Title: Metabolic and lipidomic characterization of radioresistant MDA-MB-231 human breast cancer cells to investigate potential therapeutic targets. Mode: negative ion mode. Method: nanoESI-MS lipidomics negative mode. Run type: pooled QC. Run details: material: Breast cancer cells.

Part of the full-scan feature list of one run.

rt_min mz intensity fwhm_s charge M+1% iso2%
1.65 746.6 3.0e3 5 - - -
1.65 642.3 2.9e3 2 - - -
1.65 863.6 6.3e3 15 - - -
1.65 1062.5 3.4e3 5 1 63 -
1.65 630.2 3.4e3 8 - - -
1.65 775.4 3.1e3 4 - - -
1.65 792.6 2.9e3 3 1 67 -
1.65 598.4 3.3e3 4 - - -
1.65 817.8 3.2e3 2 - - -
1.65 580.5 3.0e3 1 - - -
1.65 511.9 2.8e3 3 - - -
1.65 833.8 4.9e3 3 - - -
1.65 640.0 4.4e3 9 - - -
1.65 551.7 3.1e3 3 - - -
1.65 624.2 2.8e3 4 - - -
1.65 559.9 6.2e3 11 - - -
1.65 791.4 5.0e3 1 - - -
1.65 809.7 4.6e3 8 1 78 -
1.65 833.4 3.8e3 8 - - -
1.65 776.5 3.7e3 6 - - -
1.65 830.5 2.8e3 4 - - -
1.66 511.1 5.5e3 2 - - -
1.66 509.3 4.8e3 1 - - -
1.66 617.0 4.4e3 5 - - -
1.66 804.5 3.3e3 7 - - -
1.66 634.4 3.1e3 21 - - -
1.66 789.3 6.5e3 6 - - -
1.66 595.7 4.8e3 1 - - -
1.66 719.6 4.4e3 5 1 39 -
1.66 589.8 3.9e3 4 - - -
1.66 556.5 3.5e3 1 - - -
1.66 1069.6 2.9e3 6 - - -
1.66 808.2 7.3e3 8 1 63 -
1.66 580.4 5.7e3 2 - - -
1.66 550.1 5.2e3 8 - - -
1.66 1068.1 4.3e3 13 - - -
1.66 1063.4 3.7e3 13 1 90 -
1.66 1012.4 3.4e3 4 1 76 -
1.66 633.2 3.3e3 2 - - -
1.66 812.4 3.3e3 7 - - -
